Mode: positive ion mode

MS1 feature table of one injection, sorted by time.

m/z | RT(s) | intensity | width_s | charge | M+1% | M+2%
128.953 | 15 | 6.8e1 | 36 | - | - | -
145.933 | 22 | 4.1e1 | 23 | - | - | -
158.006 | 24 | 5.4e1 | 5 | - | - | -
186.963 | 24 | 4.4e1 | 7 | - | - | -
145.937 | 24 | 4.3e1 | 5 | - | - | -
117.936 | 24 | 4.1e1 | 36 | - | - | -
142.964 | 28 | 3.3e1 | 28 | - | - | -
118.944 | 32 | 3.6e1 | 30 | - | - | -
186.959 | 35 | 4.0e1 | 11 | - | - | -
186.956 | 38 | 3.7e1 | 5 | - | - | -
112.114 | 40 | 3.8e1 | 5 | - | - | -
143.963 | 41 | 3.9e1 | 7 | - | - | -
129.140 | 42 | 5.0e1 | 4 | - | - | -
214.917 | 43 | 7.8e1 | 4 | - | - | -
222.909 | 43 | 6.9e1 | 3 | - | - | -
267.933 | 43 | 6.2e1 | 3 | - | - | -
270.951 | 43 | 5.6e1 | 4 | - | - | -
296.945 | 43 | 5.1e1 | 4 | - | - | -
411.927 | 43 | 4.9e1 | 3 | - | - | -
105.006 | 43 | 4.7e1 | 4 | - | - | -
105.966 | 43 | 4.6e1 | 4 | - | - | -
526.905 | 43 | 3.8e1 | 2 | - | - | -
129.025 | 43 | 3.8e1 | 4 | - | - | -
199.949 | 43 | 3.6e1 | 4 | - | - | -
231.918 | 43 | 3.1e1 | 4 | - | - | -
640.889 | 43 | 1.2e2 | 3 | - | - | -
263.936 | 43 | 1.2e2 | 4 | - | - | -
384.928 | 43 | 9.8e1 | 4 | - | - | -
125.989 | 43 | 9.7e1 | 4 | - | - | -
382.929 | 43 | 9.1e1 | 3 | - | - | -
639.888 | 43 | 8.8e1 | 2 | - | - | -
184.965 | 43 | 7.9e1 | 3 | - | - | -
312.919 | 43 | 7.7e1 | 4 | - | - | -
410.923 | 43 | 7.5e1 | 3 | - | - | -
642.881 | 43 | 5.7e1 | 2 | - | - | -
224.908 | 43 | 5.6e1 | 3 | - | - | -
151.952 | 43 | 5.3e1 | 3 | - | - | -
428.898 | 43 | 5.1e1 | 4 | - | - | -
152.040 | 43 | 3.2e1 | 3 | - | - | -
149.956 | 44 | 8.4e1 | 4 | - | - | -
183.967 | 44 | 7.2e1 | 4 | - | - | -
123.043 | 44 | 7.1e1 | 4 | - | - | -
100.026 | 44 | 6.7e1 | 4 | - | - | -
416.873 | 44 | 3.0e1 | 3 | - | - | -
153.953 | 44 | 4.3e1 | 4 | - | - | -
130.019 | 44 | 3.2e1 | 3 | - | - | -
115.992 | 44 | 3.1e1 | 4 | - | - | -
376.811 | 47 | 7.0e1 | 2 | - | - | -
1304.346 | 47 | 1.2e2 | 2 | - | - | -
1102.421 | 47 | 9.4e1 | 2 | - | - | -
700.642 | 48 | 1.1e2 | 3 | - | - | -
1093.447 | 48 | 1.0e2 | 2 | - | - | -
462.772 | 48 | 1.0e2 | 3 | - | - | -
1242.357 | 48 | 8.8e1 | 3 | - | - | -
1126.422 | 48 | 9.8e1 | 2 | - | - | -
184.075 | 50 | 9.3e1 | 2 | - | - | -
133.063 | 50 | 8.1e1 | 4 | - | - | -
131.056 | 51 | 8.9e1 | 4 | - | - | -
484.708 | 51 | 3.4e1 | 4 | - | - | -
105.113 | 51 | 1.1e2 | 5 | - | - | -
104.359 | 51 | 8.7e1 | 2 | - | - | -
104.404 | 51 | 4.7e1 | 2 | - | - | -
102.056 | 52 | 9.8e1 | 4 | - | - | -
223.980 | 52 | 6.8e1 | 3 | - | - | -
186.021 | 52 | 5.5e1 | 2 | - | - | -
291.131 | 52 | 3.0e1 | 3 | - | - | -
221.029 | 52 | 3.0e1 | 3 | - | - | -
263.093 | 53 | 9.3e1 | 3 | - | - | -
605.024 | 53 | 5.5e1 | 5 | - | - | -
301.046 | 54 | 5.9e1 | 2 | - | - | -
228.053 | 55 | 9.9e1 | 3 | - | - | -
263.090 | 56 | 1.1e2 | 5 | - | - | -
476.167 | 56 | 1.1e2 | 4 | - | - | -
612.171 | 56 | 1.1e2 | 3 | 1 | 64 | -
475.179 | 56 | 1.0e2 | 3 | - | - | -
739.165 | 56 | 9.0e1 | 3 | - | - | -
289.092 | 56 | 6.8e1 | 2 | - | - | -
189.042 | 56 | 6.6e1 | 7 | - | - | -
174.041 | 56 | 5.9e1 | 4 | - | - | -
157.016 | 56 | 4.5e1 | 19 | - | - | -
106.051 | 56 | 3.1e1 | 5 | - | - | -
162.081 | 56 | 2.9e1 | 4 | - | - | -
124.042 | 56 | 1.2e2 | 2 | - | - | -
276.002 | 56 | 1.1e2 | 3 | - | - | -
837.139 | 56 | 1.0e2 | 2 | - | - | -
238.039 | 56 | 1.0e2 | 3 | - | - | -
570.118 | 56 | 8.0e1 | 2 | - | - | -
804.125 | 56 | 7.5e1 | 2 | - | - | -
586.121 | 56 | 6.6e1 | 2 | - | - | -
115.041 | 56 | 6.0e1 | 7 | - | - | -
545.137 | 56 | 5.5e1 | 6 | - | - | -
134.047 | 56 | 4.5e1 | 10 | - | - | -
249.043 | 56 | 4.4e1 | 3 | - | - | -
351.069 | 56 | 3.6e1 | 4 | - | - | -
805.150 | 56 | 3.4e1 | 4 | - | - | -
491.980 | 57 | 5.8e1 | 4 | - | - | -
129.021 | 57 | 4.1e1 | 8 | - | - | -
143.035 | 57 | 3.6e1 | 9 | - | - | -
842.086 | 57 | 2.9e1 | 3 | - | - | -
264.021 | 57 | 5.0e1 | 3 | - | - | -
265.022 | 57 | 4.8e1 | 4 | - | - | -
992.023 | 57 | 4.1e1 | 2 | - | - | -
130.087 | 58 | 1.1e2 | 2 | - | - | -
265.018 | 58 | 5.6e1 | 6 | - | - | -
219.028 | 58 | 3.6e1 | 5 | - | - | -
493.998 | 58 | 3.3e1 | 2 | - | - | -
519.009 | 58 | 3.0e1 | 4 | - | - | -
460.205 | 59 | 4.9e1 | 4 | 1 | 29 | -
277.030 | 60 | 1.0e2 | 9 | - | - | -
495.019 | 61 | 7.1e1 | 9 | - | - | -
230.994 | 62 | 5.7e1 | 8 | - | - | -
263.088 | 64 | 3.4e1 | 4 | - | - | -
263.093 | 65 | 3.1e1 | 4 | - | - | -
128.953 | 67 | 3.2e1 | 11 | - | - | -
340.084 | 71 | 4.6e1 | 9 | - | - | -
179.050 | 72 | 1.1e2 | 8 | - | - | -
346.051 | 72 | 4.3e1 | 8 | - | - | -
233.063 | 72 | 4.0e1 | 5 | - | - | -
177.040 | 74 | 4.1e1 | 7 | - | - | -
256.085 | 74 | 4.8e1 | 3 | - | - | -
230.995 | 74 | 3.5e1 | 4 | - | - | -
124.041 | 75 | 5.1e1 | 4 | - | - | -
182.034 | 77 | 8.8e1 | 3 | - | - | -
344.087 | 78 | 5.9e1 | 3 | - | - | -
382.043 | 78 | 4.4e1 | 4 | - | - | -
115.041 | 79 | 5.0e1 | 3 | - | - | -
205.035 | 79 | 4.1e1 | 4 | - | - | -
146.095 | 79 | 4.3e1 | 3 | - | - | -
130.970 | 80 | 3.7e1 | 8 | - | - | -
307.080 | 80 | 3.9e1 | 14 | - | - | -
162.025 | 81 | 4.1e1 | 5 | - | - | -
261.063 | 81 | 3.0e1 | 7 | - | - | -
128.952 | 82 | 3.9e1 | 15 | - | - | -
113.966 | 82 | 8.2e1 | 18 | - | - | -
158.964 | 83 | 7.5e1 | 28 | - | - | -
251.071 | 84 | 3.5e1 | 5 | - | - | -
346.050 | 85 | 5.2e1 | 9 | - | - | -
104.056 | 85 | 2.9e1 | 3 | - | - | -
133.034 | 85 | 8.9e1 | 6 | - | - | -
311.097 | 86 | 4.8e1 | 3 | - | - | -
130.051 | 86 | 3.9e1 | 6 | - | - | -
150.060 | 86 | 1.2e2 | 6 | - | - | -
362.014 | 86 | 4.6e1 | 8 | - | - | -
291.073 | 87 | 5.2e1 | 5 | - | - | -
616.175 | 87 | 3.8e1 | 6 | 1 | 53 | -
668.088 | 88 | 5.4e1 | 6 | - | - | -
361.009 | 88 | 4.4e1 | 4 | - | - | -
308.521 | 88 | 1.1e2 | 4 | - | - | -
340.082 | 88 | 9.6e1 | 8 | 1 | 21 | -
669.108 | 88 | 3.3e1 | 4 | - | - | -
104.056 | 88 | 3.2e1 | 2 | - | - | -
308.596 | 89 | 6.6e1 | 4 | - | - | -
311.101 | 89 | 6.4e1 | 4 | - | - | -
290.088 | 89 | 3.8e1 | 5 | - | - | -
1052.234 | 89 | 9.9e1 | 4 | 1 | 46 | 43
798.060 | 89 | 5.0e1 | 4 | - | - | -
553.040 | 90 | 3.1e1 | 4 | - | - | -
665.158 | 90 | 9.0e1 | 6 | - | - | -
428.041 | 91 | 4.7e1 | 5 | - | - | -
123.056 | 91 | 3.8e1 | 5 | - | - | -
157.017 | 92 | 3.4e1 | 7 | - | - | -
654.048 | 93 | 6.4e1 | 5 | 1 | 33 | -
287.980 | 93 | 4.1e1 | 8 | - | - | -
111.010 | 93 | 3.2e1 | 6 | - | - | -
795.154 | 93 | 8.1e1 | 4 | - | - | -
382.060 | 93 | 4.1e1 | 6 | - | - | -
438.981 | 93 | 3.8e1 | 6 | - | - | -
201.957 | 93 | 3.4e1 | 3 | - | - | -
437.974 | 93 | 3.2e1 | 5 | - | - | -
129.020 | 94 | 9.6e1 | 7 | - | - | -
359.101 | 94 | 9.4e1 | 3 | - | - | -
476.012 | 94 | 8.9e1 | 5 | - | - | -
139.003 | 94 | 8.2e1 | 7 | - | - | -
438.053 | 94 | 6.8e1 | 4 | - | - | -
440.986 | 94 | 6.0e1 | 6 | 1 | 46 | 20
686.006 | 94 | 5.2e1 | 6 | - | - | -
899.072 | 94 | 5.1e1 | 4 | - | - | -
409.019 | 94 | 4.6e1 | 7 | - | - | -
398.054 | 94 | 3.9e1 | 7 | - | - | -
797.161 | 94 | 3.2e1 | 4 | - | - | -
132.053 | 94 | 3.2e1 | 5 | - | - | -
490.983 | 94 | 3.1e1 | 2 | - | - | -
966.982 | 94 | 3.1e1 | 3 | - | - | -
197.051 | 94 | 7.6e1 | 6 | - | - | -
146.065 | 94 | 7.0e1 | 8 | - | - | -
132.050 | 94 | 3.5e1 | 6 | - | - | -
211.965 | 99 | 1.2e2 | 7 | 1 | 15 | -
130.051 | 99 | 9.8e1 | 13 | 1 | 13 | -
130.968 | 99 | 4.8e1 | 3 | - | - | -
228.012 | 99 | 3.8e1 | 3 | - | - | -
326.970 | 100 | 1.2e2 | 6 | 1 | 12 | -
298.016 | 100 | 5.1e1 | 5 | - | - | -
229.973 | 100 | 3.7e1 | 4 | - | - | -
285.942 | 101 | 4.8e1 | 5 | - | - | -
256.969 | 101 | 6.2e1 | 3 | - | - | -
277.038 | 101 | 4.6e1 | 7 | - | - | -
228.008 | 102 | 5.0e1 | 3 | - | - | -
215.945 | 102 | 3.2e1 | 4 | - | - | -
190.074 | 107 | 3.0e1 | 4 | - | - | -
277.063 | 108 | 5.8e1 | 3 | - | - | -
